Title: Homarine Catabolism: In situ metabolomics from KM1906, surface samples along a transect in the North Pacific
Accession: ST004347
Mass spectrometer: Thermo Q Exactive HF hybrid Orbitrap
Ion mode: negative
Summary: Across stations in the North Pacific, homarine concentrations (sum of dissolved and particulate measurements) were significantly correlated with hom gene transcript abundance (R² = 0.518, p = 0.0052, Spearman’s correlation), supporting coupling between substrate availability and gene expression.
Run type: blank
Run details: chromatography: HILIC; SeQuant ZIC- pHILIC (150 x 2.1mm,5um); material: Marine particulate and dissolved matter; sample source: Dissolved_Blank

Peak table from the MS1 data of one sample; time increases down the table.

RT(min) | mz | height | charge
8.58 | 354.866 | 1.1e5 | -
8.58 | 195.906 | 7.2e4 | -
8.58 | 221.154 | 6.2e4 | -
8.59 | 272.883 | 7.1e4 | -
8.61 | 212.017 | 1.5e5 | -
8.61 | 322.886 | 9.6e4 | -
8.61 | 283.630 | 7.7e4 | -
8.61 | 117.018 | 6.7e4 | -
8.61 | 152.001 | 5.3e4 | -
8.62 | 167.996 | 1.7e5 | -
8.62 | 314.874 | 7.2e4 | -
8.62 | 414.876 | 6.2e4 | -
8.62 | 96.056 | 5.3e4 | -
8.64 | 210.932 | 7.3e4 | -
8.64 | 146.097 | 6.0e4 | -
8.67 | 212.240 | 1.1e5 | -
8.67 | 94.931 | 8.5e4 | -
8.67 | 239.140 | 6.9e4 | -
8.67 | 157.086 | 5.3e4 | -
8.69 | 136.936 | 6.1e4 | -
8.72 | 113.060 | 1.1e5 | -
8.73 | 157.050 | 1.7e5 | -
8.73 | 137.035 | 5.6e4 | -
8.75 | 133.051 | 1.4e5 | -
8.76 | 99.044 | 5.2e4 | -
8.80 | 256.915 | 8.5e4 | -
8.81 | 139.982 | 1.1e5 | -
8.81 | 199.170 | 1.0e5 | -
8.81 | 196.936 | 5.8e4 | -
8.81 | 94.963 | 5.3e4 | -
8.83 | 61.001 | 2.8e5 | -
8.83 | 120.959 | 5.8e4 | -
8.83 | 156.951 | 5.4e4 | -
8.84 | 65.013 | 2.8e5 | -
8.84 | 68.013 | 2.6e5 | -
8.84 | 212.132 | 1.6e5 | -
8.84 | 95.024 | 1.1e5 | -
8.84 | 122.035 | 1.0e5 | -
8.84 | 173.082 | 9.1e4 | -
8.84 | 99.019 | 8.5e4 | -
8.84 | 111.019 | 8.4e4 | -
8.86 | 124.051 | 1.0e5 | -
8.86 | 249.970 | 6.9e4 | -
8.86 | 117.928 | 5.6e4 | -
8.88 | 116.034 | 9.5e4 | -
8.88 | 61.027 | 5.9e4 | -
8.89 | 82.040 | 2.4e5 | -
8.89 | 127.075 | 2.1e5 | -
8.89 | 145.051 | 2.1e5 | -
8.89 | 138.066 | 1.2e5 | -
8.89 | 107.024 | 9.3e4 | -
8.89 | 110.035 | 9.0e4 | -
8.89 | 87.008 | 8.6e4 | -
8.89 | 147.067 | 8.6e4 | -
8.91 | 211.278 | 1.5e5 | -
8.91 | 146.097 | 7.5e4 | -
8.91 | 162.067 | 5.9e4 | -
8.91 | 235.932 | 5.0e4 | -
8.92 | 227.046 | 1.1e5 | -
8.92 | 128.034 | 5.4e4 | -
8.92 | 124.003 | 5.1e4 | -
8.94 | 131.035 | 1.2e5 | -
8.94 | 143.070 | 1.0e5 | -
8.94 | 175.062 | 8.3e4 | -
8.94 | 283.630 | 7.2e4 | -
8.95 | 132.029 | 2.8e5 | -
8.95 | 212.236 | 2.1e5 | -
8.95 | 102.055 | 1.7e5 | -
8.97 | 105.018 | 1.1e5 | -
8.97 | 117.091 | 9.7e4 | -
8.97 | 293.176 | 7.0e4 | -
8.98 | 170.027 | 6.7e4 | -
8.98 | 112.998 | 6.1e4 | -
8.98 | 221.154 | 5.4e4 | -
8.98 | 136.936 | 5.3e4 | -
8.98 | 123.934 | 4.8e4 | -
9.00 | 123.901 | 6.8e4 | -
9.00 | 154.087 | 6.0e4 | -
9.03 | 99.044 | 9.0e4 | -
9.03 | 168.050 | 6.5e4 | -
9.05 | 170.833 | 2.1e5 | -
9.05 | 172.830 | 1.3e5 | -
9.05 | 215.092 | 9.9e4 | -
9.05 | 224.013 | 5.4e4 | -
9.06 | 135.970 | 8.3e4 | -
9.06 | 130.956 | 7.2e4 | -
9.06 | 188.093 | 6.2e4 | -
9.06 | 146.024 | 5.1e4 | -
9.08 | 209.934 | 2.3e5 | -
9.08 | 287.912 | 1.5e5 | -
9.08 | 180.926 | 8.0e4 | -
9.08 | 274.881 | 7.2e4 | -
9.08 | 63.961 | 6.1e4 | -
9.08 | 346.879 | 5.5e4 | -
9.09 | 96.969 | 3.0e5 | -
9.09 | 120.056 | 2.2e5 | -
9.09 | 131.035 | 1.9e5 | -
9.09 | 157.051 | 1.7e5 | -
9.09 | 364.889 | 1.7e5 | -
9.09 | 130.040 | 1.7e5 | -
9.09 | 230.917 | 1.5e5 | -
9.09 | 98.966 | 1.4e5 | -
9.09 | 143.034 | 1.3e5 | -
9.09 | 168.836 | 1.3e5 | -
9.09 | 92.927 | 1.2e5 | -
9.09 | 144.056 | 1.0e5 | -
9.09 | 124.051 | 6.8e4 | -
9.09 | 134.894 | 6.6e4 | -
9.09 | 90.009 | 6.2e4 | -
9.11 | 94.924 | 9.7e4 | -
9.11 | 146.097 | 8.5e4 | -
9.11 | 93.008 | 7.5e4 | -
9.11 | 117.928 | 6.3e4 | -
9.13 | 74.961 | 4.1e4 | -
9.14 | 136.051 | 2.3e5 | -
9.14 | 107.024 | 1.1e5 | -
9.14 | 122.034 | 9.4e4 | -
9.14 | 175.062 | 8.9e4 | -
9.14 | 114.019 | 8.5e4 | -
9.14 | 252.899 | 8.2e4 | -
9.14 | 246.057 | 7.8e4 | -
9.14 | 289.909 | 6.8e4 | -
9.14 | 125.035 | 5.7e4 | -
9.16 | 145.051 | 2.8e5 | -
9.16 | 65.013 | 2.5e5 | -
9.16 | 92.024 | 2.4e5 | -
9.16 | 82.040 | 2.1e5 | -
9.16 | 96.959 | 1.8e5 | -
9.16 | 110.035 | 1.3e5 | -
9.16 | 95.024 | 8.7e4 | -
9.16 | 65.997 | 8.6e4 | -
9.16 | 366.887 | 8.4e4 | -
9.16 | 211.931 | 7.5e4 | -
9.16 | 232.914 | 7.4e4 | -
9.16 | 137.035 | 7.2e4 | -
9.16 | 96.008 | 6.7e4 | -
9.16 | 284.268 | 5.9e4 | -
9.16 | 116.024 | 5.9e4 | -
9.17 | 61.017 | 3.5e5 | -
9.17 | 82.029 | 2.0e5 | -
9.17 | 179.034 | 1.9e5 | -
9.17 | 158.016 | 4.1e4 | -
9.19 | 154.087 | 5.8e4 | -
9.19 | 173.082 | 3.9e4 | -
9.20 | 186.078 | 1.2e5 | -
9.20 | 111.019 | 7.4e4 | -
9.22 | 71.013 | 1.0e5 | -
9.22 | 117.018 | 9.2e4 | -
9.22 | 168.049 | 7.3e4 | -
9.23 | 61.037 | 7.5e4 | -
9.23 | 149.046 | 5.2e4 | -
9.25 | 88.003 | 2.2e5 | -
9.25 | 135.044 | 8.7e4 | -
9.25 | 115.003 | 8.0e4 | -
9.25 | 239.140 | 7.4e4 | -
9.28 | 187.097 | 1.7e5 | -
9.28 | 201.077 | 7.2e4 | -
9.28 | 136.936 | 5.9e4 | -
9.28 | 314.874 | 5.2e4 | -
9.31 | 196.937 | 6.2e4 | -
9.33 | 135.035 | 6.6e4 | -
9.33 | 127.039 | 5.1e4 | -
9.33 | 94.997 | 4.8e4 | -
9.33 | 161.045 | 4.0e4 | -
9.34 | 94.962 | 5.1e4 | -
9.36 | 135.029 | 1.2e5 | -
9.37 | 212.240 | 1.5e5 | -
9.37 | 101.023 | 1.1e5 | -
9.37 | 394.858 | 8.1e4 | -
9.39 | 87.008 | 5.4e4 | -
9.44 | 137.035 | 7.8e4 | -
9.44 | 129.018 | 5.2e4 | -
9.45 | 95.024 | 1.2e5 | -
9.45 | 122.035 | 9.6e4 | -
9.47 | 212.018 | 1.5e5 | -
9.47 | 135.970 | 8.5e4 | -
9.47 | 358.881 | 6.9e4 | -
9.48 | 146.097 | 8.3e4 | -
9.48 | 93.019 | 6.6e4 | -
9.48 | 113.060 | 5.7e4 | -
9.50 | 61.002 | 2.1e5 | -
9.50 | 118.040 | 1.6e5 | -
9.50 | 136.936 | 9.3e4 | -
9.50 | 112.998 | 8.0e4 | -
9.50 | 95.028 | 7.7e4 | -
9.53 | 63.961 | 6.4e4 | -
9.55 | 227.043 | 1.1e5 | -
9.56 | 211.912 | 3.4e5 | -
9.56 | 206.046 | 1.0e5 | -
9.56 | 94.931 | 9.3e4 | -
9.56 | 65.997 | 8.7e4 | -
9.56 | 114.019 | 8.6e4 | -
9.56 | 111.019 | 7.3e4 | -
9.58 | 145.051 | 3.2e5 | -
9.58 | 92.024 | 3.1e5 | -
9.58 | 65.013 | 2.6e5 | -
9.58 | 82.040 | 2.6e5 | -
9.58 | 68.013 | 2.5e5 | -
9.58 | 134.035 | 1.7e5 | -
9.58 | 150.066 | 1.7e5 | -
9.58 | 157.051 | 1.7e5 | -
9.58 | 111.055 | 1.6e5 | -
9.58 | 133.051 | 1.4e5 | -
9.58 | 110.035 | 1.4e5 | -
9.58 | 97.040 | 1.2e5 | -
9.58 | 99.019 | 7.5e4 | -
9.58 | 74.024 | 7.4e4 | -
9.58 | 144.056 | 7.3e4 | -
9.58 | 206.163 | 7.0e4 | -
9.58 | 161.045 | 6.7e4 | -
9.59 | 61.001 | 3.2e5 | -
9.59 | 177.078 | 6.9e4 | -
9.59 | 195.906 | 6.2e4 | -
9.59 | 135.035 | 6.2e4 | -
9.61 | 138.066 | 1.0e5 | -
9.61 | 96.008 | 7.6e4 | -
9.62 | 87.019 | 8.0e4 | -
9.62 | 178.962 | 5.4e4 | -
9.64 | 221.023 | 6.6e4 | -
9.67 | 157.011 | 9.9e4 | -
9.67 | 146.024 | 6.3e4 | -
9.69 | 227.046 | 8.2e4 | -
9.69 | 87.008 | 6.6e4 | -
9.70 | 160.037 | 3.4e5 | -
9.70 | 131.035 | 2.3e5 | -
9.70 | 283.630 | 7.2e4 | -
9.70 | 123.986 | 6.1e4 | -
9.73 | 167.057 | 9.9e4 | -
9.73 | 142.027 | 6.2e4 | -
9.75 | 177.981 | 1.1e5 | -
9.76 | 143.070 | 7.8e4 | -
9.79 | 138.066 | 1.0e5 | -
9.79 | 394.859 | 6.0e4 | -
9.79 | 261.150 | 5.9e4 | -
9.79 | 335.902 | 5.7e4 | -
9.81 | 131.035 | 3.2e5 | -
9.81 | 105.045 | 2.9e5 | -
9.81 | 171.067 | 2.6e5 | -
9.81 | 134.035 | 2.5e5 | -
9.81 | 163.062 | 2.4e5 | -
9.81 | 130.040 | 2.2e5 | -
9.81 | 121.051 | 2.0e5 | -
9.81 | 65.013 | 2.0e5 | -
9.81 | 159.066 | 1.9e5 | -
9.81 | 147.067 | 1.7e5 | -
9.81 | 122.035 | 1.6e5 | -
9.81 | 162.066 | 1.6e5 | -
9.81 | 124.050 | 1.5e5 | -
9.81 | 107.024 | 1.4e5 | -
9.81 | 150.066 | 1.4e5 | -
9.81 | 144.056 | 1.4e5 | -
9.81 | 175.062 | 1.4e5 | -
9.81 | 189.077 | 1.3e5 | -
9.81 | 187.062 | 1.3e5 | -
9.81 | 95.024 | 1.3e5 | -
9.81 | 93.008 | 1.1e5 | -
9.81 | 173.082 | 1.0e5 | -
9.81 | 127.039 | 5.2e4 | -
9.83 | 146.097 | 8.1e4 | -
9.83 | 61.036 | 7.6e4 | -
9.83 | 157.086 | 4.9e4 | -
9.84 | 141.000 | 3.1e5 | -
9.86 | 111.055 | 9.4e4 | -
9.86 | 473.283 | 6.7e4 | -
9.86 | 123.920 | 4.6e4 | -
9.87 | 298.914 | 6.1e4 | -
9.90 | 97.040 | 7.9e4 | -
9.90 | 161.045 | 6.7e4 | -
9.92 | 195.906 | 6.3e4 | -
9.92 | 61.027 | 6.1e4 | -
9.92 | 124.010 | 5.5e4 | -
9.93 | 136.936 | 9.5e4 | -
9.97 | 61.001 | 3.4e5 | -
9.97 | 291.988 | 5.9e4 | -
9.98 | 85.028 | 3.3e5 | -
9.98 | 403.978 | 1.9e5 | -
9.98 | 184.991 | 7.5e4 | -
9.98 | 124.051 | 7.2e4 | -
9.98 | 100.039 | 6.1e4 | -
10.00 | 251.995 | 1.4e5 | -
10.01 | 131.035 | 2.0e5 | -
10.01 | 157.051 | 1.3e5 | -
10.01 | 61.037 | 7.4e4 | -
10.01 | 156.951 | 6.5e4 | -
10.04 | 61.017 | 2.2e5 | -
10.04 | 187.061 | 6.8e4 | -
10.06 | 358.880 | 8.9e4 | -
10.06 | 146.096 | 5.3e4 | -
10.07 | 173.081 | 9.8e4 | -
10.07 | 212.240 | 8.4e4 | -
10.09 | 200.944 | 5.5e4 | -
10.12 | 123.942 | 4.9e4 | -
10.14 | 94.997 | 3.8e4 | -
10.15 | 138.066 | 7.2e4 | -
10.17 | 314.874 | 6.6e4 | -
10.17 | 293.176 | 6.2e4 | -
10.17 | 94.962 | 5.7e4 | -
10.20 | 187.061 | 7.4e4 | -
10.21 | 175.953 | 7.0e4 | -
10.23 | 87.008 | 6.9e4 | -
10.23 | 112.998 | 5.9e4 | -
10.25 | 157.051 | 1.2e5 | -
10.25 | 117.018 | 1.0e5 | -
10.25 | 179.996 | 9.0e4 | -
10.26 | 212.235 | 2.3e5 | -
10.26 | 269.941 | 8.8e4 | -
10.26 | 186.078 | 8.8e4 | -
10.26 | 157.086 | 8.2e4 | -
10.26 | 110.035 | 7.5e4 | -
10.26 | 189.077 | 7.0e4 | -
10.26 | 371.868 | 5.8e4 | -
10.28 | 130.040 | 1.9e5 | -
10.28 | 107.024 | 8.4e4 | -
10.28 | 175.061 | 7.1e4 | -
10.28 | 210.931 | 6.4e4 | -
10.30 | 206.163 | 6.7e4 | -
10.31 | 146.024 | 6.1e4 | -
10.31 | 135.044 | 4.5e4 | -
10.33 | 170.996 | 6.5e4 | -
10.34 | 221.023 | 2.3e5 | -
10.34 | 294.904 | 6.5e4 | -
10.36 | 96.969 | 5.8e4 | -
10.37 | 184.967 | 7.4e4 | -
10.37 | 396.865 | 4.2e4 | -
10.39 | 137.035 | 8.6e4 | -
10.39 | 473.283 | 7.3e4 | -
10.39 | 150.937 | 5.3e4 | -
10.40 | 200.944 | 7.6e4 | -
10.40 | 210.931 | 7.5e4 | -
10.40 | 195.906 | 7.2e4 | -
10.40 | 99.044 | 4.3e4 | -
10.44 | 206.046 | 7.9e4 | -
10.44 | 123.989 | 5.1e4 | -
10.45 | 88.003 | 7.5e4 | -
10.47 | 156.951 | 6.8e4 | -
10.47 | 61.037 | 6.6e4 | -
10.47 | 161.045 | 6.5e4 | -
10.47 | 208.025 | 6.3e4 | -
10.47 | 100.039 | 5.9e4 | -
10.50 | 61.017 | 3.4e5 | -
10.50 | 211.912 | 3.2e5 | -
10.50 | 212.240 | 1.2e5 | -
10.50 | 87.008 | 8.9e4 | -
10.50 | 167.057 | 7.3e4 | -
10.52 | 82.040 | 3.2e5 | -
10.52 | 163.062 | 3.1e5 | -
10.52 | 111.055 | 2.2e5 | -
10.52 | 93.008 | 9.1e4 | -
10.52 | 358.881 | 8.1e4 | -
10.52 | 61.036 | 7.3e4 | -
10.52 | 436.858 | 6.5e4 | -
10.52 | 135.044 | 5.0e4 | -
10.55 | 204.913 | 8.9e4 | -
10.55 | 127.025 | 8.0e4 | -
10.55 | 286.912 | 6.9e4 | -
10.55 | 273.989 | 6.7e4 | -
10.55 | 168.049 | 5.5e4 | -
10.56 | 215.082 | 7.1e4 | -
10.56 | 157.988 | 5.2e4 | -
10.58 | 323.980 | 8.9e4 | -
10.61 | 414.876 | 9.3e4 | -
10.61 | 199.170 | 8.1e4 | -
10.61 | 294.904 | 7.2e4 | -
10.61 | 170.027 | 6.0e4 | -
10.62 | 146.097 | 7.1e4 | -
10.64 | 92.049 | 2.8e5 | -
10.64 | 279.054 | 8.2e4 | -
10.66 | 61.998 | 2.6e5 | -
10.67 | 212.235 | 2.9e5 | -
10.67 | 61.969 | 8.8e4 | -
10.67 | 168.024 | 7.5e4 | -
10.67 | 123.988 | 6.1e4 | -
10.69 | 148.051 | 3.5e5 | -
10.69 | 65.013 | 3.4e5 | -
10.69 | 131.035 | 3.3e5 | -
10.69 | 105.045 | 3.2e5 | -
10.69 | 120.056 | 3.0e5 | -
10.69 | 130.040 | 3.0e5 | -
10.69 | 92.024 | 3.0e5 | -
10.69 | 136.051 | 3.0e5 | -
10.69 | 150.066 | 2.9e5 | -
10.69 | 134.035 | 2.9e5 | -
10.69 | 157.051 | 2.9e5 | -
10.69 | 163.062 | 2.8e5 | -
10.69 | 123.055 | 2.6e5 | -
10.69 | 81.045 | 2.6e5 | -
10.69 | 121.051 | 2.6e5 | -
10.69 | 171.067 | 2.4e5 | -
10.69 | 68.013 | 2.3e5 | -
10.69 | 159.067 | 2.2e5 | -
10.69 | 122.035 | 2.2e5 | -
10.69 | 107.024 | 2.2e5 | -
10.69 | 66.009 | 2.1e5 | -
10.69 | 118.040 | 2.0e5 | -
10.69 | 189.077 | 1.8e5 | -
10.69 | 65.997 | 1.7e5 | -
10.69 | 133.051 | 1.6e5 | -
10.69 | 175.062 | 1.6e5 | -
10.69 | 110.035 | 1.6e5 | -
10.69 | 138.066 | 1.5e5 | -
